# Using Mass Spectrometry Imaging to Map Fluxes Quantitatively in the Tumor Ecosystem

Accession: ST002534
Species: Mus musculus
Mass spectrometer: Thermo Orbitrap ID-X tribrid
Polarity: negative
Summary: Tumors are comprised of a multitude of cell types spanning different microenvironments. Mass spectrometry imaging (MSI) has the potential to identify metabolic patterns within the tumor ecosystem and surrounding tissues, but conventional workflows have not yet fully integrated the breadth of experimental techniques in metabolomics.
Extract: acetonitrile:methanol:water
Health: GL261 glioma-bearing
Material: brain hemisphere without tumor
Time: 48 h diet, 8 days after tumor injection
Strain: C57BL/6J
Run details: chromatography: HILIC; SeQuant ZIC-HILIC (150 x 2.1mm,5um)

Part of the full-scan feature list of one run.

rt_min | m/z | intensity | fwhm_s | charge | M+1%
5.26 | 94.985 | 1.8e3 | 21 | - | -
5.29 | 92.034 | 9.9e3 | 13 | - | -
5.29 | 181.045 | 6.3e3 | 11 | - | -
5.29 | 102.056 | 4.6e3 | 30 | - | -
5.29 | 94.001 | 1.6e3 | 55 | - | -
5.32 | 95.980 | 3.3e4 | 22 | - | -
5.32 | 96.977 | 2.3e4 | 32 | - | -
5.32 | 94.983 | 8.0e3 | 13 | - | -
5.32 | 107.934 | 5.4e3 | 11 | - | -
5.32 | 134.047 | 5.3e3 | 21 | - | -
5.32 | 94.983 | 5.2e3 | 15 | - | -
5.32 | 170.057 | 3.1e3 | 13 | - | -
5.32 | 94.984 | 2.9e3 | 13 | - | -
5.32 | 146.046 | 2.9e3 | 17 | - | -
5.32 | 90.019 | 2.4e3 | 42 | - | -
5.32 | 117.929 | 2.2e3 | 7 | - | -
5.32 | 237.062 | 2.1e3 | 11 | - | -
5.32 | 142.999 | 1.9e3 | 13 | - | -
5.32 | 114.020 | 1.8e3 | 32 | - | -
5.32 | 194.030 | 1.7e3 | 9 | - | -
5.35 | 76.969 | 3.3e4 | 11 | - | -
5.35 | 202.049 | 2.7e4 | 6 | 1 | 4
5.35 | 87.009 | 2.3e4 | 65 | - | -
5.35 | 165.040 | 1.2e4 | 9 | - | -
5.35 | 125.900 | 9.7e3 | 41 | - | -
5.35 | 354.031 | 7.9e3 | 9 | - | -
5.35 | 157.123 | 7.6e3 | 42 | - | -
5.35 | 77.969 | 5.8e3 | 7 | - | -
5.35 | 73.029 | 4.7e3 | 7 | - | -
5.35 | 192.023 | 4.7e3 | 23 | - | -
5.35 | 115.003 | 3.8e3 | 20 | - | -
5.35 | 99.020 | 3.7e3 | 28 | - | -
5.35 | 204.088 | 3.4e3 | 9 | - | -
5.35 | 83.014 | 3.2e3 | 11 | - | -
5.35 | 146.082 | 2.6e3 | 7 | - | -
5.35 | 196.867 | 2.4e3 | 17 | - | -
5.35 | 141.017 | 1.8e3 | 13 | - | -
5.38 | 170.057 | 1.1e4 | 9 | - | -
5.38 | 341.172 | 9.8e3 | 7 | - | -
5.38 | 206.103 | 8.1e3 | 11 | - | -
5.38 | 119.050 | 4.8e3 | 7 | - | -
5.38 | 163.040 | 4.8e3 | 9 | - | -
5.38 | 93.019 | 4.7e3 | 13 | - | -
5.38 | 93.035 | 3.6e3 | 11 | - | -
5.38 | 185.007 | 3.5e3 | 9 | - | -
5.38 | 391.155 | 1.9e3 | 9 | - | -
5.38 | 333.050 | 1.9e3 | 9 | - | -
5.38 | 383.122 | 1.9e3 | 7 | - | -
5.41 | 290.089 | 4.8e3 | 13 | - | -
5.41 | 90.019 | 4.6e3 | 9 | - | -
5.41 | 319.135 | 4.3e3 | 13 | - | -
5.41 | 169.054 | 2.2e3 | 11 | - | -
5.41 | 352.119 | 1.7e3 | 11 | - | -
5.44 | 311.109 | 2.3e4 | 13 | - | -
5.44 | 180.064 | 1.1e4 | 7 | - | -
5.44 | 132.868 | 6.8e3 | 17 | - | -
5.44 | 73.029 | 4.6e3 | 7 | - | -
5.44 | 158.119 | 3.2e3 | 9 | - | -
5.44 | 220.119 | 3.0e3 | 15 | - | -
5.44 | 80.975 | 2.4e3 | 13 | - | -
5.44 | 317.129 | 2.2e3 | 11 | - | -
5.44 | 316.126 | 1.7e3 | 9 | - | -
5.47 | 115.003 | 3.3e4 | 7 | 1 | 14
5.47 | 102.056 | 4.4e3 | 13 | - | -
5.47 | 294.029 | 1.7e3 | 17 | - | -
5.50 | 180.041 | 3.0e4 | 7 | - | -
5.50 | 484.132 | 7.9e3 | 13 | 1 | 24
5.50 | 127.897 | 5.6e3 | 26 | - | -
5.50 | 87.004 | 4.3e3 | 62 | - | -
5.50 | 92.025 | 3.4e3 | 22 | - | -
5.50 | 512.164 | 2.5e3 | 9 | - | -
5.50 | 492.118 | 1.8e3 | 9 | - | -
5.53 | 234.992 | 8.8e3 | 13 | - | -
5.53 | 130.931 | 8.6e3 | 15 | - | -
5.53 | 134.866 | 6.6e3 | 15 | - | -
5.53 | 212.835 | 5.6e3 | 20 | - | -
5.53 | 175.036 | 3.8e3 | 13 | - | -
5.53 | 74.991 | 3.6e3 | 18 | - | -
5.53 | 175.039 | 2.7e3 | 11 | - | -
5.53 | 102.020 | 2.7e3 | 22 | - | -
5.53 | 483.125 | 2.4e3 | 7 | - | -
5.53 | 365.036 | 2.2e3 | 13 | - | -
5.53 | 165.034 | 2.1e3 | 9 | - | -
5.53 | 175.038 | 2.1e3 | 15 | - | -
5.56 | 126.905 | 2.1e4 | 30 | - | -
5.56 | 105.936 | 1.9e4 | 35 | - | -
5.56 | 132.868 | 1.8e4 | 13 | - | -
5.56 | 90.019 | 1.5e4 | 13 | - | -
5.56 | 253.002 | 1.4e4 | 11 | - | -
5.56 | 125.900 | 1.4e4 | 18 | - | -
5.56 | 350.049 | 1.2e4 | 13 | - | -
5.56 | 114.936 | 1.1e4 | 26 | - | -
5.56 | 107.934 | 9.9e3 | 16 | - | -
5.56 | 134.865 | 8.8e3 | 13 | - | -
5.56 | 71.014 | 8.0e3 | 15 | - | -
5.56 | 119.017 | 7.5e3 | 9 | - | -
5.56 | 156.946 | 7.0e3 | 41 | - | -
5.56 | 88.040 | 6.1e3 | 9 | - | -
5.56 | 116.934 | 5.8e3 | 39 | - | -
5.56 | 214.833 | 5.6e3 | 22 | 1 | 18
5.56 | 78.967 | 5.5e3 | 15 | - | -
5.56 | 113.024 | 5.4e3 | 9 | - | -
5.56 | 356.074 | 4.1e3 | 13 | - | -
5.56 | 93.019 | 3.9e3 | 11 | - | -
5.56 | 99.020 | 3.8e3 | 19 | - | -
5.56 | 205.832 | 3.6e3 | 15 | - | -
5.56 | 112.988 | 3.6e3 | 28 | - | -
5.56 | 196.867 | 2.9e3 | 16 | - | -
5.56 | 189.004 | 2.6e3 | 9 | - | -
5.56 | 391.083 | 2.6e3 | 15 | - | -
5.56 | 161.045 | 2.3e3 | 28 | - | -
5.56 | 470.062 | 1.7e3 | 17 | - | -
5.56 | 395.021 | 1.6e3 | 15 | - | -
5.59 | 367.052 | 1.8e4 | 22 | 1 | 15
5.59 | 174.015 | 1.7e4 | 16 | 1 | 21
5.59 | 358.046 | 1.6e4 | 11 | - | -
5.59 | 197.007 | 1.3e4 | 17 | - | -
5.59 | 372.032 | 1.3e4 | 11 | - | -
5.59 | 385.063 | 1.2e4 | 20 | 1 | 17
5.59 | 365.063 | 1.2e4 | 11 | - | -
5.59 | 173.496 | 1.0e4 | 15 | - | -
5.59 | 354.067 | 9.4e3 | 11 | - | -
5.59 | 157.123 | 7.5e3 | 39 | - | -
5.59 | 379.060 | 7.2e3 | 11 | - | -
5.59 | 278.999 | 6.9e3 | 17 | - | -
5.59 | 91.031 | 6.1e3 | 7 | - | -
5.59 | 174.014 | 5.5e3 | 13 | - | -
5.59 | 355.071 | 5.4e3 | 11 | - | -
5.59 | 389.013 | 4.6e3 | 11 | - | -
5.59 | 136.863 | 4.3e3 | 17 | - | -
5.59 | 194.869 | 4.2e3 | 18 | - | -
5.59 | 203.834 | 4.2e3 | 17 | - | -
5.59 | 362.053 | 3.6e3 | 9 | - | -
5.59 | 364.067 | 3.5e3 | 9 | - | -
5.59 | 393.014 | 3.4e3 | 9 | - | -
5.59 | 437.019 | 3.0e3 | 9 | - | -
5.59 | 244.041 | 3.0e3 | 24 | - | -
5.59 | 257.007 | 2.8e3 | 9 | - | -
5.59 | 201.021 | 2.8e3 | 11 | - | -
5.59 | 358.035 | 2.7e3 | 9 | - | -
5.59 | 143.108 | 2.7e3 | 36 | - | -
5.59 | 91.040 | 2.2e3 | 22 | - | -
5.59 | 223.798 | 2.2e3 | 15 | - | -
5.59 | 274.921 | 1.7e3 | 17 | - | -
5.62 | 187.092 | 1.4e4 | 9 | - | -
5.62 | 89.024 | 1.2e4 | 11 | - | -
5.62 | 175.015 | 4.9e3 | 13 | - | -
5.62 | 87.045 | 3.0e3 | 26 | - | -
5.62 | 571.054 | 2.4e3 | 11 | - | -
5.62 | 184.082 | 2.3e3 | 11 | - | -
5.62 | 386.112 | 2.3e3 | 17 | - | -
5.62 | 272.924 | 1.8e3 | 17 | - | -
5.62 | 355.968 | 1.7e3 | 17 | - | -
5.66 | 174.957 | 8.8e3 | 72 | - | -
5.66 | 178.031 | 6.1e3 | 7 | - | -
5.66 | 355.980 | 2.9e3 | 17 | - | -
5.66 | 161.046 | 2.6e3 | 19 | - | -
5.69 | 356.976 | 1.4e4 | 19 | 1 | 10
5.69 | 434.953 | 4.3e3 | 19 | - | -
5.69 | 274.951 | 2.8e3 | 19 | - | -
5.72 | 116.928 | 3.3e4 | 9 | - | -
5.72 | 95.980 | 2.5e4 | 8 | - | -
5.72 | 238.017 | 2.0e3 | 22 | - | -
5.72 | 160.949 | 2.0e3 | 26 | - | -
5.75 | 194.940 | 8.3e3 | 12 | - | -
5.75 | 173.957 | 3.4e3 | 10 | - | -
5.75 | 330.979 | 3.1e3 | 11 | - | -
5.75 | 234.924 | 2.4e3 | 39 | - | -
5.75 | 572.081 | 2.0e3 | 8 | - | -
5.78 | 336.898 | 1.5e4 | 10 | 1 | 19
5.78 | 134.047 | 5.7e3 | 28 | - | -
5.78 | 176.929 | 4.6e3 | 10 | - | -
5.78 | 267.072 | 4.0e3 | 15 | - | -
5.78 | 474.843 | 3.7e3 | 10 | 1 | 35
5.78 | 166.957 | 3.4e3 | 10 | - | -
5.78 | 258.921 | 3.3e3 | 13 | - | -
5.78 | 358.880 | 2.6e3 | 10 | - | -
5.78 | 196.062 | 2.5e3 | 10 | - | -
5.78 | 298.914 | 2.5e3 | 10 | - | -
5.78 | 234.932 | 2.3e3 | 8 | - | -
5.78 | 134.973 | 2.3e3 | 10 | - | -
5.78 | 335.062 | 2.3e3 | 8 | - | -
5.78 | 436.858 | 2.0e3 | 8 | - | -
5.78 | 396.864 | 2.0e3 | 10 | - | -
5.78 | 199.170 | 1.9e3 | 13 | - | -
5.78 | 197.958 | 1.6e3 | 15 | - | -
5.78 | 220.936 | 1.6e3 | 10 | - | -
5.81 | 93.001 | 2.8e4 | 57 | - | -
5.81 | 95.980 | 2.7e4 | 8 | - | -
5.81 | 159.030 | 2.0e4 | 8 | - | -
5.81 | 96.977 | 2.0e4 | 11 | - | -
5.81 | 112.052 | 1.8e4 | 31 | - | -
5.81 | 174.957 | 1.1e4 | 10 | - | -
5.81 | 276.932 | 9.6e3 | 12 | - | -
5.81 | 83.025 | 9.0e3 | 25 | - | -
5.81 | 85.030 | 7.9e3 | 19 | - | -
5.81 | 94.983 | 7.9e3 | 10 | - | -
5.81 | 155.947 | 7.7e3 | 12 | - | -
5.81 | 100.986 | 7.4e3 | 13 | - | -
5.81 | 292.892 | 6.7e3 | 10 | - | -
